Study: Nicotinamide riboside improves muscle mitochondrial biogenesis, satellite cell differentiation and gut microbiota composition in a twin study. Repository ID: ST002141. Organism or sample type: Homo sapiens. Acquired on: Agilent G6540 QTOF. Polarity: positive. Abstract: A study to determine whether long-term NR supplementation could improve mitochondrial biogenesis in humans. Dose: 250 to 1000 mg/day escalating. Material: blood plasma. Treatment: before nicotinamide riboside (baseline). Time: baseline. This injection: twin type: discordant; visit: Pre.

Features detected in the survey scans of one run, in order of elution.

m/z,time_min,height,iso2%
381.338,3.51,4.5e2,-
276.196,3.52,9.8e2,-
226.183,3.52,8.2e2,-
260.071,3.53,9.2e2,-
520.338,3.53,6.0e2,-
336.323,3.54,1.7e3,-
116.891,3.54,1.2e3,-
122.096,3.54,1.2e3,-
225.034,3.54,1.0e3,-
1008.076,3.54,7.6e2,-
1006.075,3.54,7.5e2,-
1010.071,3.54,7.4e2,-
312.327,3.54,7.0e2,-
542.510,3.54,5.5e2,-
260.042,3.54,5.4e2,-
990.103,3.54,5.4e2,-
396.647,3.54,5.3e2,-
557.445,3.54,5.0e2,-
786.200,3.54,4.9e2,-
219.068,3.54,4.8e2,-
266.753,3.54,4.7e2,-
706.350,3.54,4.6e2,-
768.303,3.54,4.5e2,-
994.093,3.54,4.5e2,-
308.116,3.54,4.3e2,-
184.047,3.54,4.2e2,-
289.291,3.54,4.2e2,-
714.342,3.54,4.2e2,-
622.438,3.54,4.1e2,-
842.634,3.54,4.0e2,-
173.093,3.55,1.9e3,-
312.156,3.55,1.0e3,-
366.373,3.55,9.4e2,-
594.161,3.55,8.8e2,-
470.577,3.55,8.5e2,-
468.583,3.55,7.6e2,-
497.426,3.55,6.6e2,-
237.231,3.55,6.6e2,-
988.107,3.55,6.0e2,-
269.976,3.55,5.9e2,-
266.107,3.55,5.1e2,-
428.340,3.55,5.0e2,-
996.092,3.55,4.8e2,-
546.511,3.55,4.7e2,-
466.586,3.55,4.7e2,-
145.097,3.55,4.2e2,-
435.273,3.55,4.0e2,-
1004.080,3.55,3.8e2,-
987.148,3.55,3.8e2,-
294.103,3.55,3.8e2,-
158.067,3.56,2.0e3,-
283.007,3.56,1.8e3,-
285.005,3.56,1.7e3,-
136.112,3.56,1.1e3,-
469.392,3.56,9.2e2,-
758.570,3.56,8.1e2,-
322.961,3.56,6.8e2,-
262.070,3.56,5.3e2,-
301.119,3.56,5.2e2,-
213.139,3.56,4.8e2,-
338.144,3.56,4.7e2,-
271.973,3.56,4.6e2,-
1012.068,3.56,4.3e2,-
281.249,3.56,4.1e2,-
187.072,3.56,4.1e2,-
210.160,3.56,4.0e2,-
496.340,3.57,1.8e3,-
376.297,3.57,1.2e3,-
243.134,3.57,8.6e2,-
364.143,3.57,6.5e2,-
408.181,3.57,5.6e2,-
122.052,3.57,5.1e2,-
1002.075,3.57,3.9e2,-
122.081,3.59,1.2e3,-
299.138,3.59,8.0e2,-
318.719,3.59,6.2e2,-
992.099,3.59,5.3e2,-
142.097,3.59,4.8e2,-
601.471,3.59,4.6e2,-
548.503,3.59,4.3e2,-
337.322,3.59,4.1e2,-
694.373,3.59,4.0e2,-
337.143,3.60,2.0e3,-
395.357,3.60,1.3e3,-
394.649,3.60,7.9e2,-
409.369,3.60,6.5e2,-
472.575,3.60,6.4e2,-
544.512,3.60,5.9e2,-
157.132,3.60,5.0e2,-
358.094,3.60,5.0e2,-
821.708,3.60,4.3e2,-
59.060,3.60,4.3e2,-
547.398,3.61,6.0e2,-
541.449,3.61,5.8e2,-
760.582,3.61,5.5e2,-
615.089,3.61,5.4e2,-
193.143,3.61,5.4e2,-
153.138,3.61,5.1e2,-
524.371,3.61,4.9e2,-
796.783,3.61,4.7e2,-
384.394,3.61,4.3e2,-
346.131,3.61,3.9e2,-
836.642,3.61,3.8e2,-
974.123,3.61,3.7e2,-
614.484,3.62,1.6e3,-
600.468,3.62,1.2e3,-
114.065,3.62,8.6e2,-
378.329,3.62,6.5e2,-
798.781,3.62,4.9e2,-
392.650,3.62,4.5e2,-
498.395,3.62,4.5e2,-
347.315,3.62,4.0e2,-
277.049,3.62,4.0e2,-
156.113,3.62,3.8e2,-
320.717,3.63,1.1e3,-
196.023,3.63,1.0e3,-
246.784,3.63,7.8e2,-
522.353,3.63,5.8e2,-
302.123,3.63,5.6e2,-
372.270,3.63,5.5e2,-
170.854,3.63,5.3e2,-
89.060,3.63,4.9e2,-
710.208,3.63,4.8e2,-
334.306,3.63,4.2e2,-
290.283,3.63,4.1e2,-
782.569,3.63,3.7e2,-
658.509,3.64,9.0e2,-
322.284,3.64,8.9e2,-
375.098,3.64,8.6e2,-
585.476,3.64,6.3e2,-
585.355,3.64,5.4e2,-
275.035,3.64,5.2e2,-
279.028,3.64,5.0e2,-
369.386,3.64,4.5e2,-
440.381,3.64,4.4e2,-
244.785,3.65,8.2e2,-
181.133,3.65,7.9e2,-
322.714,3.65,7.7e2,-
305.046,3.65,6.4e2,-
565.567,3.65,5.8e2,-
282.279,3.65,5.1e2,-
206.190,3.65,4.5e2,-
111.091,3.65,3.8e2,-
483.409,3.66,1.2e3,-
199.063,3.66,1.1e3,-
351.329,3.66,7.1e2,-
422.347,3.66,4.8e2,-
356.075,3.66,3.9e2,-
537.535,3.67,1.1e3,-
244.788,3.67,6.8e2,-
350.113,3.67,6.8e2,-
285.298,3.67,6.1e2,-
229.199,3.67,5.1e2,-
402.098,3.67,4.8e2,-
139.050,3.67,3.8e2,-
665.461,3.68,3.7e2,-
304.060,3.68,3.7e2,-
273.048,3.69,1.1e3,-
242.223,3.69,4.5e2,-
131.118,3.70,1.7e3,-
453.397,3.70,8.5e2,-
707.490,3.70,8.2e2,-
227.154,3.70,7.3e2,-
237.234,3.70,5.7e2,-
672.525,3.70,4.6e2,-
213.141,3.70,4.1e2,-
212.144,3.71,1.2e3,-
59.060,3.71,7.5e2,-
195.148,3.71,6.4e2,-
288.229,3.71,4.7e2,-
114.090,3.71,4.3e2,-
262.251,3.71,4.2e2,-
171.149,3.71,4.1e2,-
282.144,3.72,4.2e2,-
428.383,3.73,8.2e2,-
708.488,3.73,5.6e2,-
347.315,3.73,4.8e2,-
350.326,3.74,2.0e3,-
350.110,3.74,5.1e2,-
319.286,3.74,4.4e2,-
422.305,3.74,4.3e2,-
380.337,3.75,1.8e3,-
289.293,3.75,5.6e2,-
309.296,3.75,5.3e2,-
81.988,3.75,3.7e2,-
708.497,3.76,4.7e2,-
385.348,3.76,3.8e2,-
312.326,3.77,8.6e2,-
202.918,3.77,5.8e2,-
237.230,3.77,4.5e2,-
195.187,3.77,4.2e2,-
308.295,3.78,1.4e3,-
286.129,3.78,1.1e3,-
282.276,3.78,3.7e2,-
365.344,3.79,5.6e2,-
498.404,3.79,5.2e2,-
157.135,3.79,4.2e2,-
276.198,3.80,7.7e2,-
147.053,3.80,4.9e2,-
396.357,3.80,4.5e2,-
172.851,3.80,4.5e2,-
571.461,3.81,1.1e3,-
615.486,3.81,5.9e2,-
251.155,3.81,4.7e2,-
352.322,3.81,3.9e2,-
384.347,3.82,1.2e3,-
226.160,3.82,1.2e3,-
391.344,3.83,6.7e2,-
98.919,3.83,5.4e2,-
193.143,3.83,5.3e2,-
282.279,3.84,6.0e2,-
454.374,3.84,4.3e2,-
205.125,3.84,3.8e2,-
496.337,3.85,5.3e2,-
287.198,3.86,1.6e3,-
188.139,3.86,1.1e3,-
166.084,3.86,8.6e2,-
333.301,3.86,7.0e2,-
237.233,3.86,6.8e2,-
364.309,3.86,6.4e2,-
157.170,3.86,4.9e2,-
422.302,3.86,4.3e2,-
170.129,3.86,3.9e2,-
266.153,3.86,3.9e2,-
439.382,3.87,1.4e3,-
227.174,3.87,1.2e3,-
556.442,3.88,1.5e3,-
364.341,3.88,1.4e3,-
175.109,3.88,8.7e2,-
377.326,3.89,1.3e3,-
701.410,3.89,3.9e2,-
224.131,3.89,3.8e2,-
243.288,3.90,9.7e2,-
283.175,3.90,5.1e2,-
242.222,3.90,5.1e2,-
81.988,3.90,3.8e2,-
336.313,3.91,9.8e2,-
358.094,3.91,5.7e2,-
243.133,3.91,4.5e2,-
584.473,3.92,1.2e3,-
316.322,3.92,7.6e2,-
707.492,3.92,7.4e2,-
428.387,3.92,5.1e2,-
199.180,3.92,4.1e2,-
281.092,3.92,3.8e2,-
540.446,3.93,1.7e3,-
203.062,3.93,4.8e2,-
312.159,3.93,3.8e2,-
746.561,3.93,3.7e2,-
496.420,3.94,2.0e3,-
200.128,3.94,5.3e2,-
171.149,3.94,4.6e2,-
675.677,3.94,4.5e2,-
111.091,3.94,4.4e2,-
122.055,3.95,9.2e2,-
381.341,3.95,8.4e2,-
272.232,3.95,6.2e2,-
193.141,3.95,5.6e2,-
217.120,3.95,4.4e2,-
392.291,3.95,4.0e2,-
672.519,3.95,3.9e2,-
472.375,3.95,3.8e2,-
158.066,3.95,3.8e2,-
688.520,3.96,4.0e2,-
319.282,3.96,3.8e2,-
174.125,3.96,3.7e2,-
702.535,3.97,7.0e2,-
513.421,3.97,6.4e2,-
300.202,3.97,5.5e2,-
309.297,3.97,5.1e2,-
358.095,3.97,4.3e2,-
663.454,3.98,2.0e3,-
181.169,3.98,4.9e2,-
566.573,3.98,3.8e2,-
288.290,3.99,2.0e3,-
339.345,3.99,1.2e3,-
213.196,3.99,7.5e2,-
363.309,3.99,6.9e2,-
615.488,3.99,6.1e2,-
242.220,3.99,5.4e2,-
262.253,3.99,5.0e2,-
142.097,3.99,4.8e2,-
90.935,3.99,4.4e2,-
158.153,4.00,1.0e3,-
178.086,4.01,1.7e3,-
227.172,4.01,1.2e3,-
322.283,4.01,7.0e2,-
209.165,4.01,5.2e2,-
115.086,4.01,4.8e2,-
659.513,4.01,4.7e2,-
150.127,4.01,3.8e2,-
139.123,4.02,1.7e3,-
311.313,4.02,1.1e3,-
239.149,4.02,7.3e2,-
295.216,4.02,6.0e2,-
285.298,4.02,5.9e2,-
141.102,4.02,4.4e2,-
528.434,4.02,4.3e2,-
280.238,4.03,7.9e2,-
290.285,4.03,4.3e2,-
364.307,4.04,4.6e2,-
181.133,4.05,7.2e2,-
322.287,4.06,8.1e2,-
195.185,4.06,7.6e2,-
273.121,4.06,4.6e2,-
143.118,4.07,1.1e3,-
212.147,4.07,6.8e2,-
257.149,4.07,6.7e2,-
453.346,4.08,4.5e2,-
131.090,4.09,1.9e3,-
96.922,4.09,9.1e2,-
266.223,4.09,8.4e2,-
585.474,4.09,4.7e2,-
133.077,4.09,4.3e2,-
185.164,4.09,4.2e2,-
192.138,4.10,2.1e3,-
227.175,4.10,1.2e3,-
203.064,4.10,6.0e2,-
440.382,4.10,4.7e2,-
138.092,4.11,3.7e2,-
309.226,4.12,5.7e2,-
301.252,4.12,4.6e2,-
243.206,4.12,4.6e2,-
664.459,4.14,1.0e3,-
242.222,4.14,9.1e2,-
333.301,4.14,6.0e2,-
378.330,4.14,4.3e2,-
171.150,4.14,4.2e2,-
308.267,4.14,4.0e2,-
251.185,4.15,7.4e2,-
325.201,4.15,6.3e2,-
224.128,4.15,5.8e2,-
391.343,4.15,4.9e2,-
208.135,4.15,4.8e2,-
312.157,4.15,4.5e2,-
127.086,4.15,4.1e2,-
672.526,4.15,3.8e2,-
152.070,4.16,1.5e3,-
339.345,4.16,1.3e3,-
199.130,4.16,1.1e3,-
174.124,4.16,6.8e2,-
139.050,4.16,4.6e2,-
114.092,4.16,3.9e2,-
157.134,4.17,9.9e2,-
175.071,4.18,2.0e3,-
679.512,4.18,9.6e2,-
283.175,4.18,4.5e2,-
365.345,4.18,4.2e2,-
299.137,4.19,5.5e2,-
222.113,4.19,4.8e2,-
628.500,4.20,9.4e2,-
181.169,4.20,5.6e2,-
229.198,4.20,5.2e2,-
724.505,4.20,4.7e2,-
396.360,4.20,4.0e2,-
358.094,4.20,3.7e2,-
153.101,4.20,3.7e2,-
513.419,4.21,8.1e2,-
369.347,4.21,5.8e2,-
171.148,4.21,5.7e2,-
62.059,4.21,5.7e2,-
80.947,4.21,5.0e2,-
137.070,4.21,3.8e2,-
281.192,4.21,3.7e2,-
84.081,4.22,1.7e3,-
193.144,4.22,6.7e2,-
644.495,4.22,6.4e2,-
565.566,4.22,5.5e2,-
392.287,4.22,4.1e2,-
688.521,4.22,4.0e2,-
212.144,4.23,1.2e3,-
541.452,4.23,8.7e2,-
210.050,4.23,8.5e2,-
276.195,4.23,8.3e2,-
359.122,4.23,5.1e2,-
385.349,4.23,3.9e2,-
209.199,4.23,3.9e2,-
131.049,4.24,2.1e3,-
295.213,4.24,6.3e2,-
458.183,4.24,5.5e2,-
246.109,4.25,1.2e3,-
103.054,4.25,8.7e2,-
828.532,4.25,8.6e2,-
336.319,4.25,8.2e2,-
258.110,4.25,6.6e2,-
529.220,4.25,5.1e2,-
266.107,4.25,4.8e2,-
312.162,4.25,4.8e2,-
202.179,4.25,4.5e2,-
90.935,4.25,3.9e2,-
210.162,4.26,6.2e2,-
243.135,4.26,5.7e2,-
237.167,4.26,5.3e2,-
312.327,4.26,5.2e2,-
469.388,4.27,9.4e2,-
285.296,4.27,7.2e2,-
223.153,4.27,5.2e2,-
196.143,4.28,6.6e2,-
155.117,4.28,6.1e2,-
107.070,4.28,5.3e2,-
